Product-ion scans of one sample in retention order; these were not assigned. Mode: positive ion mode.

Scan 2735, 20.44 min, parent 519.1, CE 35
m/z|RelativeIntensity
271.2|100
272.2|12

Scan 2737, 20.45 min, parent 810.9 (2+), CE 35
m/z|RelativeIntensity
439.2|3
456.3|3
555.3|2
666.1|21
667.2|3
679.9|36
680.6|38
681.7|4
722.7|17
723.5|3
727.6|7
728.5|3
736.6|100
737.6|21
788.1|18
789.0|3
792.9|6
793.7|7
994.5|6
1065.5|8
1066.7|6
1067.5|2
1164.5|24
1165.6|10
1166.6|4
1221.6|10
1222.6|5
1223.6|4

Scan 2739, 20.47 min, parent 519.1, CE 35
m/z|RelativeIntensity
271.2|100
272.1|13

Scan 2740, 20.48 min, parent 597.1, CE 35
m/z|RelativeIntensity
174.5|1
175.2|8
181.2|8
207.1|100
287.4|2
373.1|5
398.9|5
434.2|1
561.1|2
577.2|2
579.2|12

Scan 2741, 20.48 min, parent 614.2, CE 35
m/z|RelativeIntensity
175.1|3
181.2|2
192.3|1
207.2|100
225.3|1
285.3|1
321.1|1
373.0|10
378.0|1
381.2|1
399.1|12
400.3|5
430.3|2
433.0|3
440.6|2
449.2|2
450.2|4
451.2|6
453.4|2
550.0|1
566.9|1
577.3|1
579.1|11
580.5|2
583.7|3
594.2|9
595.6|12
596.6|42

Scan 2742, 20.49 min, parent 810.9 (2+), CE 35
m/z|RelativeIntensity
308.2|5
538.3|3
666.1|25
667.0|7
671.4|4
680.1|87
681.0|21
682.1|3
722.7|35
727.4|5
728.2|8
736.4|89
737.1|100
788.1|26
788.9|7
789.6|4
793.1|17
794.3|7
994.4|9
1065.5|15
1066.6|6
1067.6|3
1164.6|28
1165.6|18
1166.7|7
1221.6|15
1222.7|10
1223.7|4

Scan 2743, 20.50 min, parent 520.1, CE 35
m/z|RelativeIntensity
271.1|100
272.1|14
273.2|2

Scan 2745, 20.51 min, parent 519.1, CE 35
m/z|RelativeIntensity
271.2|100
272.2|12

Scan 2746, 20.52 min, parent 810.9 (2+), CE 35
m/z|RelativeIntensity
308.2|5
439.3|3
538.3|3
666.1|26
667.1|7
680.1|90
681.1|14
722.6|26
723.6|7
727.8|10
736.4|94
737.1|100
738.0|9
788.1|27
789.0|7
793.2|13
794.2|4
994.4|8
995.5|5
1065.5|16
1066.5|8
1136.6|4
1164.6|29
1165.6|21
1166.7|6
1221.7|16
1222.7|8
1358.8|3

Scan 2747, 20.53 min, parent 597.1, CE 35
m/z|RelativeIntensity
175.1|8
181.2|7
192.1|2
207.2|100
270.4|2
274.1|1
297.0|2
373.2|3
383.2|1
393.9|2
399.3|1
434.3|3
465.5|1
531.4|2
561.3|2
562.1|1
579.2|5
580.2|1

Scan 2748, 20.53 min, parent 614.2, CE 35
m/z|RelativeIntensity
177.1|3
195.2|3
207.2|100
236.0|4
317.0|5
350.3|3
372.9|9
397.2|8
398.4|13
399.3|13
400.1|4
415.2|4
433.9|6
437.4|4
450.3|8
451.3|10
465.3|3
489.5|5
514.9|3
532.4|6
548.1|7
561.1|6
566.3|5
578.7|7
580.4|5
594.3|10
595.3|9
596.5|30

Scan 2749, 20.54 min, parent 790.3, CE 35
m/z|RelativeIntensity
257.2|1
275.3|2
321.2|2
434.2|100
435.2|15
663.3|2

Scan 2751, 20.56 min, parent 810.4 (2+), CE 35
m/z|RelativeIntensity
308.4|3
439.3|2
666.2|17
667.2|4
680.0|64
680.9|7
681.5|7
722.7|14
723.5|4
728.1|8
736.6|100
737.6|25
780.3|3
788.1|16
789.1|3
792.8|2
793.6|7
794.5|4
994.5|6
995.7|3
1065.6|9
1066.6|4
1164.7|22
1165.6|12
1166.6|3
1221.6|6
1222.7|5
1223.7|3

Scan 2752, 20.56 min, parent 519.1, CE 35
m/z|RelativeIntensity
271.1|100
272.1|15

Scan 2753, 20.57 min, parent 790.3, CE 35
m/z|RelativeIntensity
375.3|1
399.5|1
434.1|100
435.1|15
542.9|1
564.9|1
583.6|3
663.2|1
678.4|2
771.4|1

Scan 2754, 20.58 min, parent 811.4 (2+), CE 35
m/z|RelativeIntensity
308.4|3
538.4|3
657.7|2
665.8|8
666.5|11
679.9|33
680.6|30
681.5|2
722.6|13
723.6|4
727.7|7
728.6|2
736.7|100
737.5|19
788.1|17
789.1|4
793.5|8
794.5|2
994.5|3
1065.5|7
1066.6|5
1164.7|17
1165.6|10
1166.6|3
1221.7|7
1222.8|6
1223.7|2
1358.7|2

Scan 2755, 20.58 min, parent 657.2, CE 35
m/z|RelativeIntensity
197.3|10
225.2|13
243.1|15
257.2|10
275.3|30
303.0|39
320.8|18
339.3|39
350.0|17
356.5|34
357.2|100
373.0|12
408.6|12
428.7|35
443.3|12
447.4|10
459.1|11
467.5|22
508.5|13
519.0|14
527.4|17
598.0|12
605.0|18
620.9|14
622.0|28
637.3|15
638.9|35
640.2|17

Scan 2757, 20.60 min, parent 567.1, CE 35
m/z|RelativeIntensity
177.2|100
181.2|33
207.1|4
219.4|1
271.3|2
272.2|7
286.4|1
303.5|1
315.3|2
316.5|1
351.1|2
355.1|9
368.6|8
369.2|10
373.0|21
375.4|1
406.4|2
419.2|3
421.1|1
433.1|12
434.1|14
435.1|5
437.2|7
468.1|2
521.8|2
531.2|14
549.1|29
550.6|2

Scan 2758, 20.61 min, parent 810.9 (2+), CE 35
m/z|RelativeIntensity
308.4|3
665.9|10
666.6|11
671.6|3
679.9|35
680.6|37
681.5|3
722.6|15
723.4|5
727.8|4
728.6|3
736.6|100
737.5|15
738.2|3
780.2|2
788.2|16
789.3|4
792.9|4
793.6|7
994.5|5
1065.5|7
1066.7|4
1164.6|17
1165.6|11
1166.6|4
1221.6|7
1222.6|6
1223.6|3

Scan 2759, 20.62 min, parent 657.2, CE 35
m/z|RelativeIntensity
205.0|16
225.0|17
284.9|25
303.2|35
320.2|16
339.0|39
348.0|25
356.6|33
357.3|17
374.2|46
408.0|31
413.1|34
430.1|18
458.9|100
460.2|21
460.8|25
474.5|19
478.2|23
478.8|23
510.3|18
518.2|16
567.5|37
593.3|17
607.5|14
620.1|27
620.8|39
622.2|41
637.4|27

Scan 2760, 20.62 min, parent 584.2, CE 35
m/z|RelativeIntensity
177.1|73
181.2|15
184.1|2
207.0|7
301.2|2
316.2|1
345.5|2
355.1|4
367.4|1
369.0|14
370.2|2
372.9|16
390.6|1
391.2|3
397.0|2
399.6|1
413.0|1
421.2|2
496.4|3
513.1|2
531.0|8
534.4|7
548.0|7
549.1|30
565.3|12
566.1|22
566.7|100
567.7|3

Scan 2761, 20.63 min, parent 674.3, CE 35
m/z|RelativeIntensity
223.1|9
275.1|16
303.3|6
318.1|9
321.1|18
322.1|6
332.6|9
338.8|68
339.4|15
355.4|16
356.5|22
357.1|22
418.1|10
501.5|22
507.4|6
518.8|100
546.4|8
554.0|18
567.6|7
618.1|12
621.2|11
624.0|7
638.9|33
651.4|13
654.1|9
656.9|8
657.5|20
658.7|12

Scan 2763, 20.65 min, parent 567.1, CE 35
m/z|RelativeIntensity
175.0|2
177.1|100
181.1|34
207.2|8
229.2|2
271.2|22
272.3|15
273.2|2
313.1|2
318.5|1
351.0|5
355.2|7
356.2|1
369.0|14
372.6|9
373.3|14
403.2|13
404.1|7
405.3|2
406.5|1
416.4|2
433.0|80
434.1|80
435.1|11
509.2|1
531.1|6
548.3|9
549.3|32

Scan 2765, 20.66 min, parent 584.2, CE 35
m/z|RelativeIntensity
177.2|59
181.2|14
207.2|10
348.3|2
351.1|2
354.7|2
355.3|6
368.6|6
369.2|18
372.6|17
373.2|9
390.8|4
420.3|5
421.3|3
480.5|2
521.0|2
530.1|2
531.2|8
533.7|3
547.7|6
548.5|10
549.1|31
552.8|2
564.4|5
565.8|18
566.8|100
568.5|2
573.7|5

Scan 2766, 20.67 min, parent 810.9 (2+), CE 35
m/z|RelativeIntensity
308.2|5
439.2|2
456.3|2
666.1|16
666.9|5
680.1|64
681.0|13
722.4|11
723.1|11
727.9|11
736.6|100
737.6|22
780.0|3
788.1|14
789.0|5
792.8|5
793.8|6
994.5|5
996.7|2
1065.6|9
1066.7|3
1136.7|2
1147.8|2
1164.6|20
1165.6|16
1221.7|7
1222.6|5
1223.7|3

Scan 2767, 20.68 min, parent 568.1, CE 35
m/z|RelativeIntensity
175.2|3
177.1|100
178.1|7
181.1|28
207.3|12
229.2|2
271.1|5
272.3|7
273.2|3
355.1|6
356.3|3
369.1|16
370.1|2
372.4|4
373.1|14
374.0|4
403.2|3
404.1|6
424.9|2
433.1|14
434.1|34
435.1|26
437.3|2
531.1|16
532.1|3
548.1|3
549.1|29
550.2|6

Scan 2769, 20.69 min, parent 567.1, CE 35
m/z|RelativeIntensity
177.1|47
181.1|18
207.2|8
229.2|2
261.2|1
271.1|29
272.2|20
273.2|3
313.2|1
314.2|1
355.1|5
368.9|8
373.0|8
403.1|10
404.1|6
405.2|1
433.1|81
434.1|100
435.0|19
531.1|4
548.5|3
549.1|14

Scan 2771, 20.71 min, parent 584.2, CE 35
m/z|RelativeIntensity
177.1|41
181.1|6
207.1|14
253.3|1
307.4|2
341.1|1
345.0|1
351.2|5
355.1|3
369.0|11
372.8|14
399.5|1
422.6|1
437.8|4
451.2|2
453.1|2
467.4|1
509.1|3
531.3|2
532.0|2
537.2|2
547.9|3
548.9|20
550.1|2
551.3|2
565.4|11
566.5|100
573.6|3

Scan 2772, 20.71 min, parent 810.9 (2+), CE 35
m/z|RelativeIntensity
308.3|4
666.2|24
667.0|9
671.3|4
680.1|100
681.1|22
722.7|29
723.6|6
727.7|7
728.4|4
736.3|99
737.1|85
738.1|9
780.4|4
788.2|27
789.2|7
793.4|7
794.1|9
994.5|8
995.6|4
1065.6|12
1066.5|6
1067.5|5
1164.6|30
1165.6|17
1166.7|6
1221.6|18
1222.6|10

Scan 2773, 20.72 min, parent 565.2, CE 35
m/z|RelativeIntensity
271.1|35
272.2|3
313.1|2
403.1|7
433.1|100
434.1|10

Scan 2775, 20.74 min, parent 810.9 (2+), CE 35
m/z|RelativeIntensity
308.3|5
538.4|4
555.4|3
665.8|10
666.6|17
680.1|99
680.9|18
683.0|3
722.6|32
727.9|13
736.4|76
737.1|100
738.1|7
780.0|4
787.9|20
788.6|24
793.2|9
794.0|11
994.3|7
995.5|6
1065.6|10
1066.6|8
1164.6|32
1165.6|16
1166.7|5
1181.6|4
1221.6|14
1222.6|5

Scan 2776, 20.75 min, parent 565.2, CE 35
m/z|RelativeIntensity
271.1|32
272.2|4
313.2|2
403.2|9
404.2|1
433.1|100
434.1|11

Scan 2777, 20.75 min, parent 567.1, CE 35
m/z|RelativeIntensity
177.1|21
181.1|7
207.2|7
229.3|2
271.1|26
272.2|15
273.3|3
313.1|2
314.1|2
355.1|1
369.0|5
373.1|6
399.1|2
403.2|5
404.2|5
405.1|2
432.4|3
433.0|62
434.0|100
435.0|22
436.0|2
469.2|1
499.8|1
531.0|6
548.9|8

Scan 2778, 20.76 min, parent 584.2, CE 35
m/z|RelativeIntensity
175.2|7
177.3|24
181.1|3
207.2|35
258.9|2
345.2|3
369.0|16
373.1|20
390.6|3
391.2|3
399.1|2
419.9|3
451.6|2
474.9|2
483.0|3
518.8|5
524.3|5
526.5|2
531.1|11
533.7|3
534.3|2
537.5|6
547.6|4
548.7|13
549.4|5
565.0|10
566.6|100
568.7|6

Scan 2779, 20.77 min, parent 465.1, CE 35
m/z|RelativeIntensity
303.1|100
304.1|4

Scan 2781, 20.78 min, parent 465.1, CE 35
m/z|RelativeIntensity
303.1|100
304.2|3

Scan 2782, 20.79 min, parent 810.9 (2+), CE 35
m/z|RelativeIntensity
308.2|4
456.2|2
658.8|3
666.2|19
667.2|2
671.2|2
680.0|58
681.0|10
714.8|3
722.7|18
723.4|5
727.8|4
736.7|100
737.5|22
738.3|2
788.3|18
788.9|5
792.9|9
793.7|5
794.5|3
994.5|7
1065.6|10
1066.6|4
1164.5|22
1165.6|15
1166.6|4
1221.7|12
1222.7|6

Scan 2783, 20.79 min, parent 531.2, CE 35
m/z|RelativeIntensity
149.2|1
161.2|2
171.3|2
189.2|6
207.2|53
282.2|5
289.0|2
295.0|1
307.0|3
324.9|1
333.1|2
369.3|1
398.9|2
441.0|1
477.2|15
486.2|2
494.5|5
495.3|7
511.8|4
513.0|100
513.8|3

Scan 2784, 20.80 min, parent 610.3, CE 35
m/z|RelativeIntensity
174.3|3
195.2|18
196.1|2
224.3|3
236.2|8
336.3|2
365.2|11
366.3|5
368.2|11
369.2|3
380.4|2
395.3|4
397.2|100
398.3|23
399.3|2
434.3|3
436.2|12
448.3|83
449.3|23
450.4|3
461.3|8
462.4|2
577.3|20
578.4|8
579.3|2
590.6|2
591.4|3
592.4|4

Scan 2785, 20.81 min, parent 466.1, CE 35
m/z|RelativeIntensity
303.1|100
304.2|15

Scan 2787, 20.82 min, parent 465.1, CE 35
m/z|RelativeIntensity
303.1|100
304.2|2

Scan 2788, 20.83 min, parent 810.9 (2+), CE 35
m/z|RelativeIntensity
308.2|3
665.9|9
666.6|10
680.1|53
681.1|13
722.5|9
723.4|5
727.7|2
728.8|2
736.6|100
737.6|21
773.3|3
787.8|7
788.6|11
793.0|8
794.0|5
994.4|4
995.5|3
1065.6|9
1066.7|5
1067.6|2
1136.8|2
1164.6|18
1165.6|10
1166.6|3
1221.6|9
1222.5|4
1223.7|2

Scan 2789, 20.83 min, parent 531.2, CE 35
m/z|RelativeIntensity
189.3|7
207.2|52
225.2|6
282.3|5
283.1|3
307.0|10
315.1|1
317.1|3
320.3|1
332.5|1
333.1|3
350.2|1
351.1|1
358.5|1
369.0|2
449.7|2
457.7|1
476.5|3
477.3|9
486.4|2
487.5|2
495.1|10
498.4|3
513.0|100

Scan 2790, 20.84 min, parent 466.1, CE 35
m/z|RelativeIntensity
303.1|100
304.1|17

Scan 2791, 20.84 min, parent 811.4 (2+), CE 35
m/z|RelativeIntensity
308.2|3
665.9|13
666.7|9
671.1|2
680.1|59
680.9|9
681.5|5
722.7|10
723.5|5
727.7|4
728.5|2
736.6|100
737.6|19
780.5|2
788.2|15
789.2|3
793.3|8
794.1|3
994.6|3
995.6|3
1065.6|6
1066.5|5
1164.6|17
1165.6|10
1166.7|4
1221.7|8
1222.6|5
1223.6|2

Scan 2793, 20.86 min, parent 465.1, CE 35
m/z|RelativeIntensity
303.1|100
304.2|5

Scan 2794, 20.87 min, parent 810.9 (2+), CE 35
m/z|RelativeIntensity
308.3|4
456.4|2
657.4|2
665.9|12
666.7|8
671.6|3
680.1|63
681.1|11
722.7|16
723.5|3
727.7|7
728.7|3
736.6|100
737.6|20
788.2|15
789.0|3
793.3|6
793.9|4
994.5|6
995.5|3
1065.5|9
1066.5|5
1164.6|24
1165.6|13
1166.7|4
1221.7|11
1222.7|6
1223.6|3

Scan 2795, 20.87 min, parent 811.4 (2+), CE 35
m/z|RelativeIntensity
308.2|5
666.2|25
667.1|4
680.1|87
681.1|23
722.7|25
723.6|6
727.7|8
728.5|4
736.4|93
737.1|100
738.0|10
780.4|4
788.2|22
789.0|8
792.9|5
793.5|6
794.3|7
994.5|9
995.6|3
1065.6|12
1066.6|7
1164.7|25
1165.6|18
1166.6|7
1221.6|10
1222.6|11
1358.8|4

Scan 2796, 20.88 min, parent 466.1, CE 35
m/z|RelativeIntensity
303.1|100
304.1|15

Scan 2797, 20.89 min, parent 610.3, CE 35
m/z|RelativeIntensity
192.1|3
195.2|16
215.3|3
224.2|2
236.2|8
365.2|15
366.3|4
367.7|2
368.4|10
380.2|3
396.4|11
397.3|100
398.3|29
399.3|4
404.3|2
413.4|3
435.4|3
436.3|14
437.3|5
448.3|97
449.3|25
450.3|4
461.2|9
577.3|26
578.4|7
591.2|4
592.3|4
593.5|3

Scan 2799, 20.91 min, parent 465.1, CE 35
m/z|RelativeIntensity
303.1|100
304.2|3

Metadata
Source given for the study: Glycine max
Instrument: LTQ-FT (Thermo Fisher Scientific)
This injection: organism: Glycine max; tissue: green seed; cultivar: Tanbakuro
Project: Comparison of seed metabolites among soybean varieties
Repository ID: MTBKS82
